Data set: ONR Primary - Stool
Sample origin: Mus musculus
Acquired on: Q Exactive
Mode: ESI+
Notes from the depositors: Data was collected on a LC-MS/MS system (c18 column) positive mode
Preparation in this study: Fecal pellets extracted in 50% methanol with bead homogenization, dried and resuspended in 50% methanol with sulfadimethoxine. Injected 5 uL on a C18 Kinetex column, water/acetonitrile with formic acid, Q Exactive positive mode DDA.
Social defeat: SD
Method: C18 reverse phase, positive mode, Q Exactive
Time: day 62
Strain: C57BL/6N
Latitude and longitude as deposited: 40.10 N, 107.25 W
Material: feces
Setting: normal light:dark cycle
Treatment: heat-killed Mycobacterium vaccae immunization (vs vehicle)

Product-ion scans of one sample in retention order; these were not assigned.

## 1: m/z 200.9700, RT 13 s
200.9729 219
191.9894 52
190.9888 999
172.9780 100
162.9939 239
153.0096 107
141.1023 52
134.9989 249
116.9884 32
84.9599 70

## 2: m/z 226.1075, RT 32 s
226.1055 999
209.0927 92
208.0975 423
181.0974 145
180.1142 125
180.0652 339
162.0910 136
126.0549 380
116.0705 152
108.0444 130
84.0810 378
84.0444 134
81.0337 98
70.0654 139

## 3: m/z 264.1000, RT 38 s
246.0752 72
222.0758 74
182.1292 999
127.0873 131
77.9281 74

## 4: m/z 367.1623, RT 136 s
281.1498 999
210.3423 73
147.0923 156
142.4402 75
133.4413 71
107.5344 79
84.0807 130
82.7054 70
66.5996 74
61.8709 69
50.3473 51

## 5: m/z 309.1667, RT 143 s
309.1658 999
295.8792 67
105.9323 45
84.0809 112

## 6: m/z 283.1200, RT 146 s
239.1260 999
189.8803 188
68.0876 155

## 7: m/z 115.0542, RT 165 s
115.0543 999
108.9580 37
92.9485 26
91.9482 46
90.9479 255
74.9378 172
73.9379 210
73.9298 28
72.9375 613
70.0655 378
57.9354 30
56.9652 36

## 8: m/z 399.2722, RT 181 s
399.2722 999
377.1731 60
259.0817 70
206.0819 48
189.8733 51
77.0111 41
69.9376 41
63.0318 40

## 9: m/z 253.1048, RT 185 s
253.1047 999
234.1852 108
110.0712 60
107.0853 56
61.9476 63

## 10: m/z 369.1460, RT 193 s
369.1462 999
360.1200 80
239.0822 138

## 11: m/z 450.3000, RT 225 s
450.2974 641
156.0764 521
135.9388 79
110.0712 999

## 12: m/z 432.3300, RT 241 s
311.3852 88
146.0271 116
130.8804 76
118.0864 999
114.0239 71

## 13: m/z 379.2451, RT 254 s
379.2493 999
361.2364 142
138.1081 67
129.0340 56

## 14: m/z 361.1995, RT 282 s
361.1988 999
72.0811 149
70.0809 51

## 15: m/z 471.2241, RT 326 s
436.2518 76
435.2474 999
413.2664 67
109.8594 43
80.9481 645

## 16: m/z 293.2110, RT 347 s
293.2079 999
275.2014 303
223.1330 253
151.1120 446
149.0963 122
133.1015 242
109.1013 146
99.0809 112
95.0857 274
95.0493 628
93.0700 121
83.0857 264
81.0700 352
67.0546 233

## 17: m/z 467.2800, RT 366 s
449.7122 21
313.2392 25
229.0469 39
173.0212 178
155.0105 999
109.1015 45
98.9842 578
97.1012 30
95.0855 98
91.0542 21
81.0701 49
67.0548 33

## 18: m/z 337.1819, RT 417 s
337.1824 999
335.1680 785
333.1523 167
331.1342 55
271.1006 45
131.0427 42
95.0728 42
90.9478 44
81.0700 40
72.9375 99

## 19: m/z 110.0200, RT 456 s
96.0094 132
90.9479 74
88.0044 27
87.0042 999
86.0066 21
81.0700 37
77.9989 68
72.9375 211
69.0452 29
67.0546 172

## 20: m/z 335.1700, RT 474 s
335.1674 999
333.1514 322
331.1350 133
259.2040 33
237.0595 46
90.9479 61
90.0746 26
72.9373 29

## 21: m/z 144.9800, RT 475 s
144.9823 43
121.9663 999
120.9650 24
103.9557 152
62.9295 193

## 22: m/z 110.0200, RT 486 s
96.0095 150
90.9479 95
88.0046 24
87.0042 999
77.9990 26
72.9374 229
69.0451 37
67.0546 92

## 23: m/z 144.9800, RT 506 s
144.9824 35
121.9663 999
103.9556 150
62.9295 214

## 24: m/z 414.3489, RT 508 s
414.3487 600
307.0551 72
281.1485 76
191.1065 144
162.0536 80
151.0755 999
150.0677 157
145.9224 79
135.0788 77
119.0862 77

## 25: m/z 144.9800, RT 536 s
144.9822 33
121.9662 999
103.9557 158
62.9295 214

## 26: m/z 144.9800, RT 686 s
121.9662 999
103.9555 104
93.9379 49
62.9294 275

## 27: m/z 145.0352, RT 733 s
140.0301 69
122.0193 999
121.9663 405
104.0088 35
103.9558 58
102.9704 28
97.0076 94
84.9599 122
78.9974 25
62.9295 80

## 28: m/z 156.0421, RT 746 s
156.0420 999
142.9672 126
133.9736 61
132.9586 237
131.9741 351
114.9660 94
114.9482 76
113.9639 819
102.9483 82
96.9379 82
90.9477 294
74.0967 105
73.9377 67
72.9375 842
